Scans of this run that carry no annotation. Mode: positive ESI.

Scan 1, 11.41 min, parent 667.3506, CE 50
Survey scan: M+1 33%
86.060 <521>; 127.086 <441>; 143.082 <310>; 155.081 <213>; 171.076 <332>; 217.149 <167>; 255.146 <178>; 393.067 <177>; 650.324 <199>; 667.351 <999>

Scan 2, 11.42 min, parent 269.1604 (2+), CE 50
73.450 <37>; 86.097 <163>; 105.468 <38>; 107.159 <41>; 110.071 <999>; 156.077 <631>; 166.061 <53>; 228.418 <465>

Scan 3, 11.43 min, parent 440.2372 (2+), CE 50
97.612 <107>; 120.391 <96>; 127.086 <999>; 136.075 <144>; 143.081 <219>; 155.082 <186>; 155.804 <111>; 171.077 <218>; 199.216 <117>; 205.636 <98>; 228.401 <567>; 228.433 <616>; 359.761 <108>; 725.389 <561>; 726.412 <134>

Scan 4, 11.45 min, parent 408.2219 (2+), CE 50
86.060 <999>; 87.448 <279>; 194.059 <204>; 228.402 <955>; 228.434 <744>; 235.391 <241>; 315.329 <208>; 340.200 <209>; 410.259 <213>; 427.278 <310>; 488.065 <223>; 597.344 <245>

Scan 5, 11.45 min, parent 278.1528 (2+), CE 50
61.011 <229>; 70.065 <113>; 84.081 <999>; 101.107 <67>; 104.053 <357>; 129.102 <293>; 130.087 <373>; 147.113 <349>; 170.639 <55>; 228.417 <608>; 491.927 <60>

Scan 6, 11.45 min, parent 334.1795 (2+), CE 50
72.081 <445>; 84.044 <97>; 86.060 <438>; 86.891 <101>; 93.932 <93>; 98.941 <101>; 111.495 <104>; 133.763 <113>; 195.754 <128>; 221.645 <97>; 228.428 <999>; 304.849 <112>

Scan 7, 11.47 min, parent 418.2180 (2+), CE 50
96.269 <126>; 129.102 <265>; 130.930 <123>; 137.175 <131>; 173.129 <286>; 228.408 <999>; 228.439 <298>; 250.346 <136>; 286.210 <216>; 343.432 <123>

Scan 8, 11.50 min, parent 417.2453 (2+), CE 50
95.360 <58>; 112.087 <167>; 126.904 <55>; 140.081 <72>; 155.388 <58>; 168.285 <63>; 175.119 <165>; 228.394 <99>; 228.424 <999>; 286.151 <70>; 400.220 <96>; 417.244 <284>; 812.146 <60>

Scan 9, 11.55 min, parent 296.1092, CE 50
84.081 <999>; 129.102 <30>; 228.395 <58>; 228.426 <195>

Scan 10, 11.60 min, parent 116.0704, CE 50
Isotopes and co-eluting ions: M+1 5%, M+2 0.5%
70.065 <999>; 116.071 <210>

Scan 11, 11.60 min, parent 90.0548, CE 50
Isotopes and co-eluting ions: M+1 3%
44.049 <999>; 90.055 <37>

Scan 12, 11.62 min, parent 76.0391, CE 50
46.193 <377>; 76.039 <999>

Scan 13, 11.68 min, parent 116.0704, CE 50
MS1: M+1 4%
70.065 <999>; 116.070 <207>

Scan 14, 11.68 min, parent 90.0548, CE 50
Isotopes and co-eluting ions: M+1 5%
44.049 <999>; 90.055 <42>

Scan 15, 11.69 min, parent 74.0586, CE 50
46.065 <47>; 53.600 <31>; 56.049 <873>; 57.033 <380>; 74.060 <999>

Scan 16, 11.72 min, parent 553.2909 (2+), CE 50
127.087 <448>; 129.103 <896>; 130.665 <273>; 132.304 <222>; 171.077 <368>; 228.399 <400>; 228.430 <999>; 321.137 <204>; 667.351 <682>; 764.402 <303>; 821.426 <671>

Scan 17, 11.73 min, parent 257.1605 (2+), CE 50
62.513 <47>; 67.054 <80>; 68.049 <69>; 70.029 <51>; 70.065 <999>; 84.081 <597>; 85.040 <92>; 86.096 <277>; 86.135 <48>; 93.755 <43>; 97.040 <52>; 98.060 <110>; 98.096 <538>; 111.092 <59>; 112.087 <135>; 125.035 <48>; 127.074 <49>; 129.103 <103>; 139.086 <270>; 167.081 <94>; 175.119 <121>; 209.092 <166>; 228.406 <211>; 228.437 <76>; 239.118 <49>; 288.203 <206>; 294.091 <42>; 365.194 <62>

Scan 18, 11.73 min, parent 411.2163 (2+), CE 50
86.060 <207>; 92.442 <85>; 127.086 <849>; 128.714 <93>; 155.082 <207>; 160.697 <85>; 160.716 <85>; 171.076 <146>; 228.425 <999>; 283.897 <89>; 554.306 <107>; 667.349 <544>; 668.344 <91>

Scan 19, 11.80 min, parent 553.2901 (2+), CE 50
116.070 <176>; 127.087 <235>; 129.102 <690>; 159.484 <186>; 164.807 <168>; 215.673 <209>; 221.510 <184>; 228.401 <999>; 228.434 <921>; 667.350 <352>; 764.407 <368>; 821.430 <700>; 822.447 <184>; 846.043 <177>; 876.680 <180>

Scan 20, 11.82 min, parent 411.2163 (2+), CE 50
86.060 <184>; 115.087 <54>; 116.071 <54>; 127.086 <999>; 141.102 <52>; 143.081 <88>; 155.081 <305>; 171.060 <50>; 171.076 <206>; 183.077 <43>; 212.139 <46>; 224.929 <35>; 228.098 <54>; 228.402 <91>; 228.433 <129>; 255.147 <109>; 298.245 <47>; 312.167 <74>; 497.286 <72>; 537.274 <49>; 554.300 <94>; 650.331 <93>; 667.352 <751>; 668.356 <90>

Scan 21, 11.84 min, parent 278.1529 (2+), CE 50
70.065 <46>; 84.081 <999>; 129.102 <61>; 147.113 <33>

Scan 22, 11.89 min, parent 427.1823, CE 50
86.096 <552>; 103.862 <400>; 110.071 <896>; 111.018 <404>; 140.041 <432>; 224.105 <463>; 268.093 <999>

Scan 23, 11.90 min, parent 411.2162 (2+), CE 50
86.060 <195>; 116.071 <40>; 127.087 <999>; 140.082 <45>; 141.101 <61>; 143.082 <107>; 152.081 <36>; 155.081 <282>; 170.043 <62>; 171.077 <191>; 183.078 <40>; 212.140 <47>; 215.116 <46>; 228.411 <147>; 255.146 <109>; 272.174 <37>; 312.169 <94>; 554.306 <147>; 650.327 <51>; 667.211 <40>; 667.351 <760>; 667.487 <51>; 668.357 <131>

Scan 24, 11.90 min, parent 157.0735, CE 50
83.061 <72>; 84.064 <140>; 94.048 <89>; 96.064 <90>; 110.071 <258>; 111.075 <999>

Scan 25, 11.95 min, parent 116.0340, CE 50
70.065 <999>

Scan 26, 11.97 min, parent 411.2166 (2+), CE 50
86.060 <204>; 100.596 <32>; 101.051 <30>; 112.087 <32>; 115.087 <63>; 116.072 <35>; 127.087 <999>; 140.082 <44>; 141.103 <50>; 143.082 <98>; 152.083 <36>; 155.081 <274>; 169.097 <49>; 171.077 <178>; 175.117 <35>; 228.429 <117>; 255.145 <78>; 268.129 <43>; 312.168 <58>; 396.184 <40>; 497.282 <66>; 554.307 <107>; 650.327 <72>; 667.351 <760>; 668.356 <90>

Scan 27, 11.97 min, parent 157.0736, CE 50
83.061 <60>; 84.063 <123>; 94.048 <80>; 96.064 <83>; 110.071 <228>; 111.075 <999>

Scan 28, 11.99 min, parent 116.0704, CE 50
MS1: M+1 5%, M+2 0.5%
70.065 <999>; 116.070 <211>

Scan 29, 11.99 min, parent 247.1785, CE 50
56.049 <43>; 84.081 <999>; 85.084 <690>; 129.102 <31>; 130.106 <40>; 148.116 <36>; 230.158 <56>

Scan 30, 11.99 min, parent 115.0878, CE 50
59.060 <94>; 70.065 <853>; 87.074 <536>; 98.061 <276>; 115.088 <999>

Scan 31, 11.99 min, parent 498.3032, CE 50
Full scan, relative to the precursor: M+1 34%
70.065 <875>; 143.042 <512>; 153.003 <481>; 274.188 <999>

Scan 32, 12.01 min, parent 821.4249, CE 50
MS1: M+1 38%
86.060 <80>; 127.087 <410>; 171.076 <116>; 804.400 <121>; 821.425 <999>

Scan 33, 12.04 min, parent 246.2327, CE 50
84.081 <999>; 129.102 <49>; 147.113 <40>; 229.155 <36>

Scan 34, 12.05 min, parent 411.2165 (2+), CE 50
86.060 <300>; 127.086 <999>; 155.082 <312>; 169.098 <72>; 171.077 <177>; 228.411 <667>; 255.145 <78>; 312.166 <88>; 554.299 <135>; 605.907 <58>; 650.331 <87>; 667.352 <755>; 668.356 <170>

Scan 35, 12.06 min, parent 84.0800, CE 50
55.054 <11>; 56.049 <199>; 67.054 <18>; 84.081 <999>

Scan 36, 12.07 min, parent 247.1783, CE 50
56.049 <37>; 84.081 <999>; 85.084 <726>; 129.102 <43>; 130.106 <44>; 230.158 <61>

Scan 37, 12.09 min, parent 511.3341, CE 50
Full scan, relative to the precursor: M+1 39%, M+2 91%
61.121 <314>; 67.602 <310>; 70.065 <890>; 84.081 <740>; 102.867 <309>; 110.201 <341>; 110.267 <345>; 142.218 <307>; 142.544 <458>; 165.735 <358>; 228.420 <999>

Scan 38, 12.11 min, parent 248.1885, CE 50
56.049 <32>; 84.081 <999>; 85.084 <459>; 86.087 <147>; 129.103 <30>; 231.160 <37>

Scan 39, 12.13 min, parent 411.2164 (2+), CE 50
86.060 <111>; 99.859 <77>; 127.086 <447>; 143.082 <81>; 155.082 <138>; 171.076 <96>; 228.418 <999>; 256.098 <71>; 353.223 <83>; 395.614 <81>; 667.350 <296>

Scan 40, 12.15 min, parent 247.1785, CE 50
56.049 <41>; 70.065 <36>; 72.080 <39>; 84.081 <999>; 85.084 <734>; 130.106 <32>; 230.158 <50>

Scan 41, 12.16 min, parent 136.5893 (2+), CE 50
60.056 <112>; 70.065 <999>; 91.054 <52>; 116.070 <57>; 130.097 <46>; 175.119 <183>; 228.411 <116>

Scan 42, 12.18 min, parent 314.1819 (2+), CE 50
70.065 <164>; 84.081 <144>; 86.096 <190>; 111.091 <56>; 139.087 <195>; 167.081 <109>; 197.104 <61>; 209.092 <76>; 228.418 <999>; 391.910 <48>; 402.244 <92>; 602.908 <56>

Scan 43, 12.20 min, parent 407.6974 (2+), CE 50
110.071 <560>; 129.102 <999>; 153.103 <658>; 170.016 <435>; 228.408 <501>; 228.431 <652>; 272.811 <458>; 314.541 <477>; 518.618 <489>; 570.305 <483>; 579.320 <425>; 653.333 <874>

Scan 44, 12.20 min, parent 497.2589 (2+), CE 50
119.859 <169>; 141.103 <159>; 228.362 <160>; 228.375 <167>; 228.418 <999>; 228.476 <173>; 245.258 <166>; 309.649 <170>; 385.240 <179>; 717.954 <176>

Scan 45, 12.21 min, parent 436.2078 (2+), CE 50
127.086 <999>; 127.478 <135>; 153.102 <177>; 155.082 <364>; 175.118 <131>; 228.418 <901>; 255.147 <174>; 274.188 <278>; 295.144 <142>; 513.279 <458>; 570.300 <713>; 571.302 <169>; 653.339 <444>; 721.043 <148>; 814.433 <162>; 845.677 <205>

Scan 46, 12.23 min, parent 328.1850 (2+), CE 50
70.065 <999>; 72.081 <582>; 84.044 <435>; 84.081 <123>; 92.898 <98>; 95.060 <122>; 112.087 <133>; 115.087 <190>; 130.081 <99>; 140.082 <106>; 155.255 <100>; 181.096 <187>; 193.831 <105>; 209.092 <170>; 228.406 <947>; 228.438 <327>; 247.146 <100>; 328.186 <122>; 388.232 <287>; 464.234 <138>

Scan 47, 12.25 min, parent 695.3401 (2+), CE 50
171.076 <432>; 176.168 <215>; 187.108 <559>; 197.104 <488>; 228.393 <224>; 228.418 <999>; 285.634 <193>; 300.120 <287>; 394.950 <238>; 454.238 <380>; 513.239 <284>; 669.328 <288>; 729.200 <240>; 936.458 <546>

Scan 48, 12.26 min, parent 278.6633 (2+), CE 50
61.011 <243>; 70.065 <342>; 72.081 <227>; 73.079 <113>; 84.081 <999>; 85.084 <125>; 104.053 <231>; 107.770 <110>; 115.682 <139>; 120.081 <155>; 129.102 <373>; 130.087 <231>; 130.126 <139>; 139.087 <401>; 147.113 <163>; 151.437 <121>; 175.119 <213>; 193.798 <122>; 209.092 <245>; 228.401 <606>; 228.434 <547>; 256.817 <137>; 331.206 <144>; 377.431 <116>

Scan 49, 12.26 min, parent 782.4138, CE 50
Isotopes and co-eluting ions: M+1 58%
112.087 <233>; 127.087 <169>; 211.156 <440>; 514.724 <137>; 639.821 <123>; 765.386 <267>; 782.415 <999>

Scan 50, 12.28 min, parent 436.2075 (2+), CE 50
116.070 <94>; 127.087 <999>; 134.612 <96>; 136.624 <92>; 155.081 <205>; 167.080 <92>; 172.557 <92>; 181.096 <99>; 186.622 <92>; 228.404 <651>; 228.436 <369>; 255.145 <158>; 513.277 <268>; 570.297 <817>; 653.337 <416>; 687.170 <100>

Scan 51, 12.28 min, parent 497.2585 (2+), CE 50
106.676 <155>; 216.581 <144>; 228.410 <999>; 266.010 <171>; 678.367 <208>; 700.724 <166>

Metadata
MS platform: Thermo Orbitrap Exploris 240
Sample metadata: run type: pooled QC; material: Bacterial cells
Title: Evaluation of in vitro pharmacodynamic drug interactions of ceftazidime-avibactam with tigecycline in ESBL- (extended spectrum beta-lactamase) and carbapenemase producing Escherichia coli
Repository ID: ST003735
